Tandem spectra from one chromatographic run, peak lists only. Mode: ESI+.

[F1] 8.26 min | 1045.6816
strong (>30%): 955.578 957.587 1043.660 1045.687
medium (5-30%): 277.218 335.218 536.610 589.330 617.362 699.444 723.459 741.468 755.464 783.478 795.471 825.539 865.564 883.576 885.577 956.583 958.604 1011.662

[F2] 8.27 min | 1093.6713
strong (>30%): 1091.650 1093.673
medium (5-30%): 181.049 195.065 227.126 240.057 265.143 309.129 393.225 417.217 431.243 477.250 531.289 577.326 601.337 603.348 615.363 617.368 631.355 717.462 761.434 921.555

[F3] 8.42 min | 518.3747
strong (>30%): 361.192 417.254
medium (5-30%): 249.068 305.129 362.195 418.258 473.316
weak (<5%): 306.134 474.319

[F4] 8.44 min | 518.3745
strong (>30%): 305.129 361.191 417.255
medium (5-30%): 249.068 362.195 418.256 473.317
weak (<5%): 306.132

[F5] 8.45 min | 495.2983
strong (>30%): 495.298
medium (5-30%): 109.101 133.103 163.080 173.119 240.274 300.325 493.495
weak (<5%): 107.087 142.158 147.123 183.061 188.101 219.204 230.124 285.332 310.355 311.300 451.348 477.368 492.367 493.527

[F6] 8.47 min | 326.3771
strong (>30%): 326.376
medium (5-30%): 284.291 324.324
weak (<5%): 109.063 147.124 159.085 175.110 197.224 202.109 202.163 225.122 246.040 256.268 285.304

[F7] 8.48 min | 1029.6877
strong (>30%): 717.457 781.481 782.488 851.562 869.582 870.580 939.575 941.598 1027.677 1029.687
medium (5-30%): 259.169 335.218 629.364 669.401 683.447 685.463 699.441 729.450 741.445 757.490 940.584 942.603

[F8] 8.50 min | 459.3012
strong (>30%): 235.052 291.114 347.176
medium (5-30%): 236.056 292.117 348.179 403.235
weak (<5%): 147.118

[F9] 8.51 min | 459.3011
strong (>30%): 235.052 291.114 347.176
medium (5-30%): 147.119 236.054 292.118 348.180
weak (<5%): 110.107 199.149

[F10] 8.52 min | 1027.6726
strong (>30%): 536.612 537.614
medium (5-30%): 445.253 538.617 589.340 629.366 643.388 669.399 683.455 741.455 781.481 795.494 851.559 869.577 939.578 940.591 941.590 1027.671
weak (<5%): 447.238 742.469 757.474 942.610

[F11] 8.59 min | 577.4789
strong (>30%): 577.479
medium (5-30%): 352.394 493.426
weak (<5%): 109.066 111.082 127.080 135.081 145.102 223.156 227.129 250.242 270.313 277.215 295.297 317.217 324.361 326.390 403.247 407.342 494.412 574.606 575.425

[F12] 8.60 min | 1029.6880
strong (>30%): 335.217 853.510 923.589 941.599 942.605 1029.689
medium (5-30%): 317.209 333.204 445.254 571.358 587.357 617.362 683.442 739.473 755.473 757.481 781.489 795.514 854.523 907.590 943.611 1027.677

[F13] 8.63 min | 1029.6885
strong (>30%): 781.488 853.511 941.599 942.601 1029.686
medium (5-30%): 335.219 445.254 627.387 629.365 643.379 669.394 683.446 755.480 763.474 782.491 795.503 796.505 851.571 854.509 907.592 923.585 943.599

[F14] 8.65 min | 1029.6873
strong (>30%): 335.215 629.366 781.491 853.510 941.597 942.605 1029.690
medium (5-30%): 557.340 571.357 599.351 643.384 683.450 699.468 717.456 739.480 741.464 755.485 757.486 782.485 783.498 795.504 923.590

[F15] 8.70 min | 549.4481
strong (>30%): 549.447
medium (5-30%): 121.104 267.267 284.336 296.260 296.325 307.108 534.606
weak (<5%): 109.104 135.118 268.267 270.323 281.187 298.305 300.318 303.195 363.172 375.202 392.213 447.265 546.385 547.416

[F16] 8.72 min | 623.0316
strong (>30%): 477.989 540.006 558.016 623.032
medium (5-30%): 289.944 331.954 351.959 393.971 413.975 415.974 455.988 457.982 475.993 541.008
weak (<5%): 269.938 287.946 290.926 353.957 373.965 478.991 559.014

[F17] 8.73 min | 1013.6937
strong (>30%): 559.449 629.365 685.467 741.492 885.579 925.605 926.609 1011.680 1013.689
medium (5-30%): 261.219 335.217 573.333 605.460 627.373 701.469 726.468 773.483 813.514 851.569 853.585 886.576 927.607

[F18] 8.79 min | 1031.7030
strong (>30%): 943.615 944.618 1031.704
medium (5-30%): 333.200 335.221 405.223 433.257 545.343 587.357 617.361 629.373 631.391 717.456 725.459 741.487 757.485 769.485 783.503 857.578 871.586 945.623 1029.703

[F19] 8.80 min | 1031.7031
strong (>30%): 943.613 944.617 1031.702
medium (5-30%): 335.219 365.229 405.222 433.249 547.323 557.341 601.365 617.368 629.367 643.383 699.467 717.458 755.482 781.522 783.503 784.511 857.577 871.592 945.619

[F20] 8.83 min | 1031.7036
strong (>30%): 589.332 629.368 741.457 943.616 944.623 1031.703
medium (5-30%): 405.223 573.338 603.353 641.371 699.449 739.476 742.458 743.463 755.469 783.494 797.520 813.479 814.481 853.583 871.594 901.571

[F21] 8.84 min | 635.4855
strong (>30%): 213.076 395.277 547.398 617.474
medium (5-30%): 107.089 161.098 198.090 237.150 267.160 275.204 277.217 409.289 423.300 437.322 465.369 495.370 496.375 519.415 535.396 548.387 618.484 635.480

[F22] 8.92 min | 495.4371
strong (>30%): 495.436
medium (5-30%): 300.328
weak (<5%): 107.094 121.104 122.101 149.134 151.109 159.021 181.156 202.214 211.209 240.266 246.195 265.181 266.283 268.296 301.331 316.807 338.375 431.365 460.348 493.380

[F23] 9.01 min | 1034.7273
strong (>30%): 589.342 603.347 743.471 903.579 904.586 1034.722
medium (5-30%): 277.140 277.220 389.225 405.226 477.250 559.336 587.353 701.468 729.460 731.470 733.491 744.470 757.481 770.486 859.583 873.620

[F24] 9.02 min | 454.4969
strong (>30%): 300.325
medium (5-30%): 95.089 109.103 111.118 113.100 137.135 282.317 301.329 452.517
weak (<5%): 123.120 302.330 403.431

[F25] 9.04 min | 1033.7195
strong (>30%): 903.583 1033.722
medium (5-30%): 405.226 505.266 589.335 601.333 613.334 617.366 618.371 725.474 729.460 739.464 741.491 743.475 755.457 757.486 773.447 858.585 860.605 871.615 873.610 904.582

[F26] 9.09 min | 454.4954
strong (>30%): 300.326
medium (5-30%): 95.090 109.101 282.316 301.328 452.518

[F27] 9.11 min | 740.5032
strong (>30%): 479.228 527.255 535.299 583.316 591.356 639.386 647.423 648.419 695.449
medium (5-30%): 135.119 147.116 236.147 262.257 536.304 565.307 592.361 603.536 640.382 649.425 696.439 721.510 740.511

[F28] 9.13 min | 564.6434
strong (>30%): 564.642
weak (<5%): 97.102 229.148 256.298 257.303 267.168 282.239 282.278 284.333 298.336 300.312 310.304 312.360 340.379 467.371 562.628

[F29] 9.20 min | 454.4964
strong (>30%): 300.324
medium (5-30%): 187.038 282.313 301.329 452.517
weak (<5%): 95.090

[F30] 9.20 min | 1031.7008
strong (>30%): 617.353 729.456 771.502 772.519 859.589 860.599 1031.710
medium (5-30%): 181.052 253.070 309.131 393.225 449.248 465.258 517.288 519.303 545.353 557.331 577.337 603.351 687.443 841.573 842.585

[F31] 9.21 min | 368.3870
strong (>30%): 368.387
medium (5-30%): 130.161 256.263 312.325
weak (<5%): 102.082 116.110 131.163 158.151 161.105 184.182 186.188 200.202 257.265 284.297 284.331 300.322 313.329 366.371

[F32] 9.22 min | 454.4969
strong (>30%): 300.325
medium (5-30%): 109.105 282.312 301.328 452.516
weak (<5%): 95.090

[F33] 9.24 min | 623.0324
strong (>30%): 477.989 540.004 558.018 623.031
medium (5-30%): 289.945 331.953 351.959 353.955 373.963 393.969 413.975 415.968 455.987 457.984 475.991 541.008
weak (<5%): 287.948 329.961 333.950 391.975 395.967 478.987

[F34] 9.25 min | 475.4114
strong (>30%): 475.410
medium (5-30%): 167.071 473.341
weak (<5%): 109.100 136.128 138.109 155.023 165.088 180.076 189.097 207.097 251.043 252.049 267.114 305.097 407.380 455.322 473.377

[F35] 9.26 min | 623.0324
strong (>30%): 477.989 540.005 558.016 623.033
medium (5-30%): 287.948 289.941 290.929 331.953 351.960 353.955 393.970 413.975 415.972 455.986 457.982 475.994 541.011
weak (<5%): 125.992 247.934 333.951 373.966 395.965

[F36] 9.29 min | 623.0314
strong (>30%): 477.989 540.006 558.016 623.033
medium (5-30%): 289.943 291.940 331.952 351.963 393.970 395.968 413.976 415.971 455.984 475.992 541.014
weak (<5%): 248.982 287.945 290.927 311.945 329.956 457.987 559.018

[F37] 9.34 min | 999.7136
strong (>30%): 739.472 823.545 911.624 912.629 999.713
medium (5-30%): 181.048 309.127 335.218 505.277 517.347 557.342 558.359 561.317 587.353 613.374 645.396 711.487 727.505 741.490 757.477 824.524 893.610

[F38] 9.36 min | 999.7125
strong (>30%): 335.219 629.370 669.393 685.463 781.488 782.495 823.538 851.567 911.626 912.633 999.717
medium (5-30%): 445.253 599.349 611.363 630.370 670.402 699.441 751.479 763.485 783.506 869.582 893.609

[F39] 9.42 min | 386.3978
strong (>30%): 282.316 284.330 300.326
medium (5-30%): 283.323 285.332 301.330 368.389
weak (<5%): 296.332 338.378 339.377 369.383

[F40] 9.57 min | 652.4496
strong (>30%): 439.201 495.262 551.328
medium (5-30%): 163.147 181.160 191.180 209.187 383.142 407.349 440.202 496.268 552.334 607.396 608.381
weak (<5%): 173.126 227.202 237.222 399.241 497.267 649.440 649.507 649.729

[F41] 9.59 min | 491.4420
strong (>30%): 491.440
medium (5-30%): 489.387 489.429
weak (<5%): 105.071 123.116 127.067 150.136 159.129 289.143 338.375 360.367 408.815 419.197 488.392

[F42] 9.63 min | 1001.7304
strong (>30%): 405.219 589.343 687.477 719.474 723.467 741.456 783.503 784.510 853.580 854.584 871.594 872.592 873.607 913.640 914.642 1001.731
medium (5-30%): 557.338 605.362 629.375 688.469 915.659 983.715

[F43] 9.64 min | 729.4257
strong (>30%): 233.155 497.278
medium (5-30%): 175.112 201.130 337.268 441.214 498.280 501.346
weak (<5%): 184.075 202.124 234.157 278.011 303.102 499.281 589.550 599.321 729.419

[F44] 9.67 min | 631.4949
strong (>30%): 474.311 475.314 530.373 586.437
medium (5-30%): 418.249 531.379 587.438
weak (<5%): 362.185 419.251 476.318 532.385

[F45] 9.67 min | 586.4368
strong (>30%): 418.248 474.311 475.314 530.375
medium (5-30%): 306.130 362.188 419.252 476.321 531.379 586.438
weak (<5%): 324.207 363.188

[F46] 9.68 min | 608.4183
strong (>30%): 608.417
medium (5-30%): 606.653
weak (<5%): 111.081 115.057 149.138 155.057 157.103 201.135 267.263 268.243 282.313 284.314 293.138 296.321 311.013 328.358 352.395 354.380 355.361 411.362 591.646 606.394

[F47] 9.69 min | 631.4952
strong (>30%): 474.311 530.374
medium (5-30%): 418.249 419.254 475.315 476.319 531.378 586.437 587.443
weak (<5%): 362.187 532.378

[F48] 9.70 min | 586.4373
strong (>30%): 418.248 474.311 475.314 530.377
medium (5-30%): 306.123 362.187 419.251 476.322 531.378 586.441
weak (<5%): 324.212 342.219 363.190

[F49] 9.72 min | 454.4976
strong (>30%): 300.325
medium (5-30%): 282.312 301.329 452.518

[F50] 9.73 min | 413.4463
strong (>30%): 368.387 394.440
medium (5-30%): 352.396 369.392 370.391 395.444
weak (<5%): 121.108 137.140 396.452 410.426

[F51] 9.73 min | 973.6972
strong (>30%): 813.582 885.615 886.611 973.706
medium (5-30%): 335.221 377.266 449.288 461.362 587.392 629.472 645.465 661.459 701.498 713.504 725.511 739.508 755.574 795.579 851.599 867.598 887.617 939.682

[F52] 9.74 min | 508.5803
strong (>30%): 508.580
weak (<5%): 95.091 109.106 151.101 254.251 254.288 256.301 284.334 300.325 340.387 356.383 463.405 506.578

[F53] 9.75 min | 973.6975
strong (>30%): 725.502 813.585 885.609 886.609 973.689
medium (5-30%): 317.209 333.203 335.217 501.358 629.469 645.467 661.464 701.494 713.499 726.500 739.512 796.580 811.603 814.589 827.599 867.591 940.709

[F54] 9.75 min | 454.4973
strong (>30%): 300.325
medium (5-30%): 301.329 452.517
weak (<5%): 282.312

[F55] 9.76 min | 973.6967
strong (>30%): 813.586 885.604 886.618 973.697
medium (5-30%): 333.200 377.263 461.353 645.477 661.470 673.463 683.496 699.491 701.493 725.495 726.496 755.577 795.570 814.582 827.600 828.604 887.615 939.691

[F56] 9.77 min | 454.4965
strong (>30%): 300.325
medium (5-30%): 301.329 452.519
weak (<5%): 282.314

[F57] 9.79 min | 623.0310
strong (>30%): 477.989 540.004 558.018 623.031
medium (5-30%): 300.320 331.947 351.955 393.971 394.979 413.972 415.972 455.984 475.988 541.011 620.702
weak (<5%): 285.953 289.948 291.937 332.936 353.953 354.930 373.968

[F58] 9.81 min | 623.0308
strong (>30%): 455.989 477.992 540.006 558.016 623.031
medium (5-30%): 247.932 289.947 291.939 300.328 311.945 329.955 331.955 351.955 393.971 413.978 415.980 457.987 475.999 478.988 519.994 541.009 620.694

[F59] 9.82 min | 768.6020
strong (>30%): 215.143
medium (5-30%): 216.147 236.150 474.380 734.598
weak (<5%): 217.150 377.320 475.382 512.356 735.594 750.589

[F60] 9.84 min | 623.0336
strong (>30%): 477.992 540.003 558.019 623.031
medium (5-30%): 125.993 245.932 290.927 300.328 331.954 351.955 353.949 393.973 395.962 413.973 415.966 455.987 457.982 475.989 541.008 542.008 559.018 620.702

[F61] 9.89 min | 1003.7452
strong (>30%): 687.474 873.607 1003.746
medium (5-30%): 319.228 337.242 389.232 405.222 517.347 519.294 559.346 565.345 577.361 589.329 615.461 673.459 701.457 719.464 743.484 842.630 855.606 874.603 875.626

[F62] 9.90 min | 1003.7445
strong (>30%): 589.329 873.609 874.613 1003.750
medium (5-30%): 181.046 319.221 389.236 405.228 429.223 559.359 590.332 601.327 657.426 670.469 683.455 687.469 701.457 719.467 725.454 743.468 744.477 855.620

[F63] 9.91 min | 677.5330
strong (>30%): 547.394 548.403
medium (5-30%): 137.098 139.047 181.084 181.164 193.126 207.097 227.126 253.105 263.124 279.232 363.294 365.230 383.243 435.318 489.365 507.363 549.402 623.381 675.515 675.635

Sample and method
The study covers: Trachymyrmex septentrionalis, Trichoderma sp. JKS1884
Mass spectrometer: maXis
Run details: extract: dichloromethane:methanol 2:1; treatment: untreated (dry); material: fungus garden; time: day 4
Data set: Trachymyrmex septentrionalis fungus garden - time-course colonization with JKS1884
